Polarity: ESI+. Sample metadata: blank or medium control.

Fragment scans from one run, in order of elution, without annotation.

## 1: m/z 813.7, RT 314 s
{(86.1, 7) | (125.0, 5) | (184.1, 100) | (185.1, 9) | (230.9, 6) | (291.1, 4) | (421.0, 3) | (462.8, 3) | (480.2, 4) | (520.0, 5) | (532.6, 5) | (540.0, 4) | (702.4, 3) | (729.9, 5) | (730.0, 6) | (769.0, 4) | (811.7, 5) | (813.7, 30)}

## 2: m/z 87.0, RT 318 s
{(78.0, 14) | (83.0, 7) | (87.0, 100)}

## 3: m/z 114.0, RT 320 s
{(87.0, 1) | (90.9, 50) | (91.1, 1) | (91.9, 2) | (93.0, 1) | (100.9, 12) | (108.9, 3) | (110.5, 1) | (114.0, 100) | (114.1, 1)}

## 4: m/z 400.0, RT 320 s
{(116.0, 65) | (134.0, 39) | (247.9, 11) | (326.0, 12) | (337.0, 11) | (347.0, 35) | (348.0, 11) | (357.0, 80) | (358.0, 21) | (367.0, 97) | (367.5, 17) | (368.0, 36) | (368.5, 10) | (377.0, 100) | (377.5, 16) | (378.0, 41) | (378.5, 12) | (379.0, 16)}

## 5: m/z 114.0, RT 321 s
{(74.9, 2) | (82.0, 4) | (87.0, 4) | (90.0, 3) | (90.9, 56) | (91.0, 4) | (91.9, 3) | (99.0, 2) | (100.9, 22) | (104.9, 3) | (109.0, 5) | (114.0, 100) | (114.1, 2) | (114.1, 2)}

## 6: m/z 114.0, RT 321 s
{(89.9, 1) | (90.9, 63) | (93.0, 1) | (100.9, 22) | (101.0, 2) | (109.0, 5) | (110.0, 1) | (114.0, 100) | (114.0, 1)}

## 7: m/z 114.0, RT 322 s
{(90.5, 2) | (90.8, 1) | (90.9, 49) | (91.7, 1) | (100.9, 18) | (101.5, 2) | (101.9, 2) | (109.0, 7) | (109.0, 2) | (114.0, 100)}

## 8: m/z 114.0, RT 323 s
{(74.9, 2) | (90.9, 52) | (91.0, 2) | (91.9, 2) | (99.0, 5) | (99.9, 2) | (100.9, 25) | (101.5, 5) | (102.9, 2) | (103.9, 3) | (109.0, 6) | (113.9, 3) | (114.0, 100) | (114.1, 2)}

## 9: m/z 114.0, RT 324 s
{(74.9, 1) | (90.9, 61) | (92.5, 2) | (99.0, 2) | (100.9, 29) | (101.9, 2) | (109.0, 9) | (114.0, 100) | (114.1, 2) | (114.1, 4)}

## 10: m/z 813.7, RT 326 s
{(125.0, 8) | (184.1, 100) | (185.1, 3) | (186.1, 3) | (403.5, 3) | (441.2, 3) | (469.8, 3) | (479.8, 3) | (484.3, 3) | (488.7, 2) | (582.0, 3) | (602.0, 4) | (604.0, 3) | (622.0, 3) | (739.2, 3) | (772.0, 6) | (811.7, 3) | (813.7, 28)}

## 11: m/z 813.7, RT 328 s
{(86.1, 5) | (125.0, 5) | (139.0, 3) | (184.1, 100) | (185.1, 5) | (208.9, 3) | (245.1, 3) | (306.9, 3) | (425.1, 4) | (441.0, 3) | (460.9, 3) | (478.7, 3) | (602.0, 4) | (622.0, 5) | (729.9, 4) | (768.1, 4) | (811.7, 10) | (813.7, 28)}

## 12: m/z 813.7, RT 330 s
{(104.1, 2) | (125.0, 14) | (162.0, 2) | (184.0, 2) | (184.1, 100) | (185.1, 7) | (186.1, 3) | (193.1, 2) | (246.6, 2) | (622.0, 3) | (729.9, 4) | (730.9, 2) | (744.3, 2) | (773.0, 2) | (797.6, 2) | (811.7, 7) | (811.7, 2) | (813.7, 39)}

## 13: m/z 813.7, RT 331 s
{(184.1, 100) | (185.1, 8) | (264.3, 2) | (381.9, 3) | (488.8, 2) | (540.0, 2) | (602.0, 3) | (622.0, 6) | (623.0, 3) | (623.7, 2) | (731.1, 2) | (731.9, 2) | (741.7, 2) | (772.0, 3) | (806.6, 2) | (811.7, 4) | (813.6, 3) | (813.7, 39)}

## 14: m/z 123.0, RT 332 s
{(89.9, 5) | (90.9, 10) | (91.9, 4) | (97.9, 3) | (98.9, 6) | (99.9, 20) | (100.9, 6) | (108.0, 4) | (109.9, 7) | (114.0, 100) | (115.9, 11) | (118.0, 8) | (123.0, 13)}

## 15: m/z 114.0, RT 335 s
{(89.0, 2) | (90.9, 39) | (94.5, 2) | (100.9, 23) | (103.9, 1) | (109.0, 8) | (113.9, 1) | (113.9, 1) | (114.0, 100)}

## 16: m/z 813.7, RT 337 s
{(99.0, 2) | (125.0, 7) | (184.1, 100) | (184.1, 2) | (185.1, 9) | (186.1, 3) | (186.5, 2) | (264.3, 3) | (335.7, 2) | (426.3, 2) | (496.0, 2) | (602.0, 2) | (622.0, 7) | (688.0, 2) | (729.9, 3) | (789.9, 2) | (811.7, 3) | (813.7, 39)}

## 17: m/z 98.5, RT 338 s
{(78.0, 9) | (78.5, 6) | (87.0, 100) | (87.1, 10) | (87.5, 9) | (96.0, 13) | (96.9, 5) | (97.0, 7) | (98.5, 47)}

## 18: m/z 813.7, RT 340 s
{(125.0, 3) | (166.1, 1) | (184.0, 2) | (184.1, 100) | (185.1, 9) | (186.1, 3) | (195.0, 2) | (285.7, 1) | (364.8, 2) | (433.9, 1) | (461.8, 1) | (480.3, 2) | (520.0, 2) | (535.3, 2) | (686.3, 1) | (711.7, 2) | (811.7, 6) | (813.7, 30)}

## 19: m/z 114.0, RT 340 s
{(90.9, 35) | (91.9, 2) | (97.1, 2) | (100.9, 16) | (101.0, 3) | (109.0, 7) | (113.9, 1) | (114.0, 100)}

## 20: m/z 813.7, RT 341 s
{(86.1, 3) | (114.9, 2) | (125.0, 3) | (184.1, 100) | (185.1, 6) | (289.8, 2) | (336.4, 2) | (426.3, 2) | (459.2, 2) | (476.3, 2) | (476.8, 3) | (517.6, 2) | (622.0, 2) | (732.1, 2) | (748.4, 2) | (811.7, 2) | (813.7, 15) | (813.9, 2)}

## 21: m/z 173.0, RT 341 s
{(88.0, 6) | (90.9, 20) | (92.9, 4) | (118.9, 4) | (131.9, 100) | (132.9, 4) | (133.9, 12) | (149.0, 7) | (149.9, 84) | (151.9, 9) | (156.0, 3) | (164.7, 3) | (170.5, 6) | (173.0, 6) | (173.1, 5)}

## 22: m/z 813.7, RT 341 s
{(86.1, 1) | (104.1, 2) | (125.0, 2) | (184.1, 100) | (185.1, 8) | (186.1, 2) | (194.1, 1) | (259.9, 1) | (461.3, 1) | (488.3, 1) | (622.0, 2) | (630.6, 1) | (682.2, 1) | (691.9, 2) | (729.9, 1) | (730.0, 2) | (811.7, 5) | (813.7, 35)}

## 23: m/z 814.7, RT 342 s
{(125.0, 3) | (145.0, 2) | (184.0, 2) | (184.1, 100) | (185.1, 5) | (418.3, 2) | (461.3, 2) | (469.7, 2) | (485.3, 2) | (669.1, 2) | (669.9, 2) | (676.4, 2) | (729.8, 2) | (729.9, 4) | (747.8, 2) | (811.7, 2) | (812.7, 3) | (814.7, 15)}

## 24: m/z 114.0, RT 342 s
{(90.0, 1) | (90.9, 1) | (90.9, 46) | (93.0, 1) | (98.0, 1) | (100.0, 1) | (100.9, 1) | (100.9, 25) | (101.0, 1) | (101.9, 2) | (101.9, 2) | (108.0, 1) | (108.0, 1) | (109.0, 7) | (109.9, 1) | (112.0, 1) | (114.0, 100) | (114.1, 3)}

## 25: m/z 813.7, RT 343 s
{(86.1, 2) | (125.0, 3) | (184.0, 2) | (184.1, 100) | (185.1, 6) | (186.1, 2) | (357.1, 2) | (426.8, 2) | (427.1, 2) | (431.8, 2) | (440.9, 2) | (599.6, 3) | (613.2, 2) | (640.0, 2) | (729.9, 2) | (734.2, 2) | (811.7, 4) | (813.7, 32)}

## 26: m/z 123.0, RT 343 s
{(89.9, 16) | (90.9, 30) | (98.9, 7) | (99.9, 69) | (107.9, 6) | (109.9, 19) | (114.0, 100) | (115.0, 4) | (115.9, 24) | (119.0, 5)}

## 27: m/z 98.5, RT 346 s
{(78.0, 21) | (83.0, 8) | (83.5, 8) | (87.0, 100) | (88.0, 13) | (90.5, 7) | (92.0, 10) | (96.0, 13) | (97.0, 7) | (98.5, 66)}

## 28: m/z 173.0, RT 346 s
{(90.9, 15) | (118.9, 5) | (126.0, 5) | (131.9, 100) | (132.9, 4) | (133.9, 21) | (139.7, 3) | (145.0, 6) | (149.9, 54) | (150.0, 4) | (150.9, 12) | (151.9, 22) | (156.0, 4) | (167.9, 4) | (169.0, 6) | (169.9, 5) | (173.0, 9) | (173.1, 3)}

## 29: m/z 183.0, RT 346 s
{(89.9, 4) | (90.9, 9) | (98.0, 8) | (100.9, 2) | (107.9, 4) | (109.0, 4) | (113.0, 7) | (114.0, 17) | (118.9, 2) | (131.0, 6) | (132.0, 2) | (132.9, 2) | (142.0, 100) | (143.0, 4) | (149.0, 4) | (160.0, 84) | (161.0, 2) | (178.0, 8)}

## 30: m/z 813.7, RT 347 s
{(86.1, 4) | (125.0, 10) | (125.2, 2) | (153.0, 2) | (184.1, 100) | (185.1, 5) | (195.0, 2) | (231.9, 2) | (314.9, 2) | (476.0, 2) | (535.4, 2) | (556.0, 2) | (704.4, 2) | (729.9, 3) | (750.4, 2) | (752.6, 2) | (811.7, 5) | (813.7, 28)}

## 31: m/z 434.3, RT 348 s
{(79.1, 13) | (105.0, 9) | (171.0, 9) | (180.9, 9) | (181.0, 10) | (184.1, 10) | (240.9, 9) | (246.0, 9) | (256.0, 21) | (264.3, 15) | (396.0, 11) | (398.2, 14) | (408.5, 9) | (411.5, 9) | (424.3, 15) | (424.8, 14) | (425.3, 30) | (434.3, 100)}

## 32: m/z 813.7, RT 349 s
{(86.1, 2) | (104.1, 2) | (125.0, 4) | (184.1, 100) | (185.1, 7) | (330.2, 2) | (426.8, 2) | (432.0, 2) | (468.6, 2) | (477.3, 2) | (489.3, 2) | (501.3, 2) | (517.7, 2) | (612.6, 2) | (729.9, 3) | (771.1, 2) | (811.6, 3) | (813.7, 34)}

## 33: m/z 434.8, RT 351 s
{(189.0, 14) | (238.0, 21) | (256.0, 48) | (257.0, 22) | (264.3, 30) | (266.0, 17) | (288.5, 18) | (370.2, 14) | (371.2, 17) | (394.3, 15) | (405.0, 14) | (423.8, 14) | (424.3, 17) | (424.8, 18) | (425.3, 89) | (425.8, 70) | (426.3, 40) | (434.8, 100)}

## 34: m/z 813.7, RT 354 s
{(86.1, 2) | (125.0, 2) | (184.1, 100) | (184.1, 1) | (185.1, 10) | (391.0, 1) | (441.8, 1) | (460.8, 1) | (476.3, 1) | (480.3, 2) | (612.6, 2) | (622.0, 2) | (729.9, 2) | (772.0, 2) | (810.6, 2) | (811.7, 2) | (811.7, 2) | (813.7, 43)}

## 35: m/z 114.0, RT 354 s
{(89.0, 1) | (90.9, 39) | (100.9, 35) | (101.9, 3) | (102.5, 1) | (105.0, 2) | (107.9, 1) | (109.0, 4) | (110.5, 2) | (114.0, 100) | (114.1, 1)}

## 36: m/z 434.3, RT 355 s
{(121.1, 13) | (199.0, 12) | (238.0, 15) | (256.0, 18) | (260.6, 13) | (264.3, 18) | (307.1, 11) | (324.9, 11) | (346.6, 12) | (352.3, 10) | (384.8, 12) | (415.3, 14) | (421.2, 10) | (424.3, 13) | (425.3, 71) | (425.8, 29) | (426.3, 32) | (434.3, 100)}

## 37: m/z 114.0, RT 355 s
{(74.9, 1) | (90.9, 41) | (91.9, 1) | (99.0, 1) | (100.9, 11) | (108.0, 1) | (109.0, 3) | (114.0, 100) | (114.1, 2)}

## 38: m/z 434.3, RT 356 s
{(116.0, 12) | (129.1, 7) | (184.1, 28) | (188.9, 8) | (210.1, 11) | (217.9, 8) | (256.0, 11) | (262.2, 7) | (285.8, 7) | (293.2, 8) | (314.2, 8) | (424.8, 9) | (425.0, 8) | (425.3, 35) | (425.8, 20) | (426.3, 9) | (432.3, 7) | (434.3, 100)}

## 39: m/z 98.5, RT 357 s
{(78.0, 18) | (78.1, 4) | (83.0, 9) | (87.0, 100) | (87.5, 4) | (88.0, 8) | (88.9, 3) | (89.0, 6) | (89.5, 13) | (95.0, 6) | (96.0, 54) | (97.0, 10) | (98.5, 58)}

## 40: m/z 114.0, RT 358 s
{(76.1, 1) | (90.0, 1) | (90.9, 56) | (91.9, 1) | (100.9, 23) | (101.9, 2) | (102.5, 1) | (109.0, 4) | (114.0, 100) | (114.0, 2) | (114.2, 2)}

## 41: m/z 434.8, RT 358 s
{(99.9, 15) | (168.5, 13) | (174.9, 19) | (184.1, 25) | (238.0, 35) | (256.0, 36) | (262.3, 20) | (264.1, 17) | (264.3, 19) | (265.3, 15) | (266.0, 14) | (270.1, 16) | (341.2, 14) | (425.3, 60) | (425.8, 100) | (426.3, 31) | (433.3, 24) | (434.8, 87)}

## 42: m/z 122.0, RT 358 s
{(89.9, 7) | (90.9, 23) | (92.9, 7) | (98.0, 6) | (99.9, 40) | (100.9, 7) | (108.0, 11) | (109.0, 5) | (109.9, 5) | (111.0, 6) | (112.0, 13) | (112.9, 8) | (114.0, 100) | (115.9, 11) | (118.0, 15) | (122.0, 6) | (122.1, 4)}

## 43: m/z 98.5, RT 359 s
{(78.0, 21) | (78.5, 4) | (87.0, 100) | (87.5, 15) | (89.0, 4) | (91.0, 7) | (91.0, 4) | (96.0, 51) | (96.5, 10) | (97.0, 12) | (98.5, 83)}

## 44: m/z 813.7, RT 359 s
{(125.0, 2) | (184.1, 100) | (185.1, 2) | (217.0, 1) | (226.8, 1) | (294.2, 1) | (436.7, 1) | (478.0, 1) | (483.7, 1) | (484.3, 1) | (622.0, 1) | (793.7, 1) | (811.7, 3) | (813.7, 28)}

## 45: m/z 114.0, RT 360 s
{(89.0, 1) | (90.0, 1) | (90.9, 64) | (100.9, 23) | (101.5, 1) | (101.9, 1) | (102.0, 1) | (109.0, 4) | (110.5, 1) | (114.0, 100) | (114.1, 1) | (114.1, 2)}

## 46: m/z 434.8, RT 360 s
{(107.1, 18) | (184.1, 44) | (196.9, 26) | (214.9, 26) | (238.0, 26) | (256.0, 100) | (262.3, 25) | (264.3, 31) | (265.3, 20) | (329.2, 18) | (349.2, 17) | (424.3, 33) | (424.8, 33) | (425.3, 99) | (425.8, 65) | (426.3, 31) | (433.3, 47) | (434.8, 81)}

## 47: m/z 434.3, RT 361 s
{(179.0, 5) | (184.1, 28) | (192.9, 6) | (238.0, 20) | (256.0, 21) | (264.3, 13) | (274.0, 7) | (298.2, 5) | (338.5, 5) | (423.3, 10) | (424.3, 5) | (424.7, 5) | (424.8, 14) | (425.3, 62) | (425.8, 23) | (426.3, 7) | (430.7, 5) | (434.3, 100)}

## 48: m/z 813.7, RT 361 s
{(86.1, 2) | (125.0, 6) | (184.1, 100) | (185.1, 4) | (222.8, 1) | (296.0, 1) | (376.0, 1) | (376.8, 1) | (425.3, 2) | (460.2, 1) | (478.3, 1) | (484.3, 2) | (621.9, 1) | (622.0, 2) | (717.7, 1) | (729.9, 2) | (811.7, 6) | (813.7, 27)}

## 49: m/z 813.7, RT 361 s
{(125.0, 3) | (166.1, 1) | (184.0, 2) | (184.1, 100) | (185.1, 5) | (458.0, 1) | (473.5, 1) | (479.3, 2) | (484.3, 1) | (484.8, 1) | (584.3, 1) | (602.0, 1) | (622.0, 3) | (729.9, 2) | (731.9, 1) | (790.0, 1) | (811.7, 6) | (813.7, 48)}

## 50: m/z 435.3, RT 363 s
{(184.1, 46) | (196.9, 18) | (224.7, 19) | (238.0, 24) | (251.6, 15) | (256.0, 28) | (264.3, 32) | (365.2, 14) | (392.2, 15) | (392.9, 15) | (403.8, 16) | (424.3, 22) | (424.8, 16) | (425.3, 100) | (425.8, 34) | (433.3, 21) | (433.8, 33) | (435.3, 64)}

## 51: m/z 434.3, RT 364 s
{(79.1, 5) | (184.1, 15) | (208.2, 6) | (214.9, 7) | (238.0, 6) | (256.0, 11) | (264.3, 24) | (264.6, 7) | (265.3, 6) | (273.6, 6) | (285.9, 5) | (407.5, 5) | (424.3, 10) | (425.3, 52) | (425.8, 31) | (426.8, 6) | (432.3, 6) | (434.3, 100)}

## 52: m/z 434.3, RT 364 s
{(184.1, 17) | (238.0, 7) | (254.0, 3) | (256.0, 5) | (263.3, 3) | (264.3, 15) | (265.3, 5) | (285.8, 4) | (290.1, 3) | (327.2, 3) | (422.3, 4) | (424.3, 14) | (424.8, 6) | (425.3, 33) | (425.8, 19) | (426.2, 3) | (426.3, 3) | (434.3, 100)}

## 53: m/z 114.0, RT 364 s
{(89.9, 2) | (90.9, 47) | (91.9, 3) | (100.9, 22) | (103.9, 2) | (109.0, 8) | (111.5, 2) | (114.0, 100) | (114.1, 3) | (114.1, 1)}

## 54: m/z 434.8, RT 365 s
{(154.0, 17) | (158.0, 8) | (180.9, 9) | (184.1, 25) | (238.0, 21) | (256.0, 38) | (263.2, 10) | (264.3, 17) | (267.0, 10) | (412.8, 10) | (414.3, 10) | (424.3, 10) | (424.3, 13) | (425.3, 69) | (425.8, 35) | (426.3, 33) | (433.3, 16) | (434.8, 100)}

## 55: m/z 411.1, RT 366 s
{(133.0, 9) | (135.0, 9) | (261.8, 6) | (280.8, 8) | (284.0, 8) | (285.9, 6) | (286.3, 7) | (316.8, 7) | (356.5, 6) | (356.5, 7) | (367.6, 10) | (375.0, 7) | (376.0, 15) | (376.5, 8) | (377.5, 11) | (385.5, 12) | (386.5, 12) | (411.1, 100)}

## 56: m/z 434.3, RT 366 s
{(86.1, 13) | (136.0, 8) | (152.9, 8) | (170.9, 9) | (184.1, 33) | (236.0, 8) | (238.0, 16) | (256.0, 18) | (264.3, 31) | (416.0, 9) | (424.3, 11) | (424.8, 17) | (425.3, 56) | (425.8, 25) | (426.3, 9) | (426.3, 17) | (427.3, 10) | (434.3, 100)}

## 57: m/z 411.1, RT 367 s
{(132.0, 7) | (133.0, 7) | (135.0, 15) | (153.0, 15) | (157.0, 10) | (184.1, 10) | (287.0, 9) | (345.2, 8) | (346.2, 7) | (346.9, 9) | (369.8, 9) | (377.5, 12) | (386.5, 8) | (387.5, 21) | (389.8, 8) | (398.5, 8) | (409.0, 8) | (411.1, 100)}

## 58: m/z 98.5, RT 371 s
{(78.0, 13) | (83.0, 5) | (86.0, 15) | (86.5, 4) | (87.0, 100) | (87.5, 5) | (87.5, 5) | (88.0, 5) | (88.5, 4) | (89.0, 5) | (89.5, 14) | (90.9, 16) | (95.0, 4) | (96.0, 63) | (96.0, 6) | (96.5, 5) | (97.0, 8) | (98.5, 57)}

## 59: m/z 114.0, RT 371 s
{(82.1, 1) | (90.0, 1) | (90.9, 42) | (98.0, 1) | (99.0, 1) | (100.9, 6) | (101.9, 1) | (109.0, 6) | (114.0, 100) | (114.1, 1) | (114.1, 1)}

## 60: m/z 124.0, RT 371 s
{(81.9, 6) | (83.4, 5) | (89.9, 6) | (90.9, 24) | (91.9, 5) | (94.0, 6) | (99.9, 60) | (100.9, 10) | (109.9, 15) | (110.9, 5) | (114.0, 100) | (115.8, 5) | (115.9, 25) | (117.0, 5) | (118.0, 14) | (122.1, 6) | (124.0, 5) | (124.1, 20)}
